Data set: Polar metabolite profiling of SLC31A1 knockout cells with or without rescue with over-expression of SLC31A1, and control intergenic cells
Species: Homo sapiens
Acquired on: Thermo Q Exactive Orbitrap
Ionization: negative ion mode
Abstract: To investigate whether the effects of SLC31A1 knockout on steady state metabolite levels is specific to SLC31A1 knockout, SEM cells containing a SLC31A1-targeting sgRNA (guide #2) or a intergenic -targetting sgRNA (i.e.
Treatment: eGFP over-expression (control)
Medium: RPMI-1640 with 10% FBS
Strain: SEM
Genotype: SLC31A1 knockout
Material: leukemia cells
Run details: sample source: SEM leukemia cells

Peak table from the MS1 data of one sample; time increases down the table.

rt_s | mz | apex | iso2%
600 | 354.073 | 9.1e5 | -
600 | 481.040 | 8.4e5 | -
600 | 430.998 | 7.3e5 | -
600 | 161.045 | 7.2e5 | -
600 | 318.060 | 6.7e5 | -
600 | 160.061 | 5.7e5 | -
600 | 352.057 | 4.1e5 | -
600 | 326.045 | 3.8e5 | -
600 | 231.062 | 3.5e5 | -
600 | 203.020 | 3.5e5 | -
600 | 558.975 | 3.1e5 | -
601 | 277.056 | 2.4e6 | -
601 | 361.058 | 3.8e5 | -
602 | 107.999 | 4.2e5 | -
602 | 327.055 | 3.5e5 | -
602 | 260.071 | 3.0e5 | -
603 | 603.983 | 4.2e5 | -
603 | 75.009 | 4.2e6 | -
603 | 525.038 | 1.7e6 | -
603 | 790.938 | 1.7e6 | 18
603 | 251.024 | 1.2e6 | -
603 | 98.025 | 1.1e6 | -
603 | 272.041 | 9.6e5 | -
603 | 197.977 | 5.4e5 | -
603 | 144.030 | 4.8e5 | -
603 | 558.065 | 4.3e5 | -
603 | 308.062 | 4.2e5 | -
603 | 197.057 | 4.0e5 | -
603 | 459.066 | 3.7e5 | -
603 | 118.051 | 3.7e5 | -
603 | 286.050 | 3.5e5 | -
603 | 127.999 | 3.3e5 | -
603 | 226.083 | 3.2e5 | -
604 | 307.065 | 1.7e6 | -
604 | 412.064 | 4.0e5 | -
605 | 602.981 | 1.4e6 | -
605 | 448.996 | 5.9e5 | -
605 | 386.980 | 5.4e5 | -
605 | 152.996 | 3.7e5 | -
605 | 304.043 | 3.3e5 | -
606 | 568.975 | 5.9e5 | -
606 | 370.023 | 4.0e5 | -
606 | 317.028 | 3.9e5 | -
606 | 271.931 | 3.5e6 | -
606 | 371.019 | 1.8e6 | -
606 | 398.019 | 1.7e6 | -
606 | 348.909 | 1.7e6 | -
606 | 268.937 | 1.5e6 | -
606 | 402.987 | 1.4e6 | -
606 | 401.990 | 8.6e5 | -
606 | 683.055 | 7.8e5 | -
606 | 212.963 | 7.1e5 | -
606 | 385.995 | 5.3e5 | -
606 | 697.052 | 5.2e5 | 13
606 | 154.996 | 4.9e5 | -
606 | 212.020 | 4.6e5 | -
606 | 197.996 | 4.4e5 | -
606 | 332.039 | 4.3e5 | -
606 | 365.002 | 4.3e5 | -
606 | 341.009 | 3.9e5 | -
606 | 126.020 | 3.7e5 | -
606 | 930.083 | 3.4e5 | -
606 | 526.041 | 3.3e5 | -
606 | 278.052 | 3.1e5 | -
606 | 153.019 | 3.0e5 | -
607 | 248.984 | 1.4e6 | -
608 | 192.988 | 9.9e5 | -
608 | 178.884 | 8.9e5 | -
608 | 346.056 | 8.6e5 | -
608 | 326.961 | 7.3e5 | -
608 | 272.930 | 7.2e5 | -
608 | 274.057 | 6.3e5 | -
608 | 333.022 | 6.3e5 | -
608 | 151.994 | 5.9e5 | -
608 | 171.000 | 5.4e5 | -
608 | 351.006 | 5.3e5 | -
608 | 274.980 | 5.2e5 | -
608 | 275.041 | 5.2e5 | -
608 | 232.925 | 4.2e5 | -
608 | 598.037 | 3.7e5 | -
608 | 393.045 | 3.6e5 | -
608 | 196.895 | 3.3e5 | -
608 | 200.986 | 3.3e5 | -
609 | 466.002 | 1.1e6 | 13
609 | 384.976 | 3.8e5 | -
609 | 447.991 | 6.9e5 | -
609 | 197.977 | 5.9e5 | -
609 | 371.064 | 5.6e5 | -
609 | 336.070 | 5.1e5 | -
609 | 170.998 | 4.3e5 | -
609 | 446.034 | 3.5e5 | -
609 | 231.014 | 3.3e5 | -
609 | 513.123 | 3.2e5 | -
609 | 259.022 | 3.0e5 | -
611 | 448.005 | 4.4e5 | -
611 | 116.929 | 4.1e6 | -
611 | 319.043 | 6.2e5 | -
611 | 487.101 | 6.1e5 | -
611 | 127.999 | 4.7e5 | -
611 | 161.036 | 4.1e5 | -
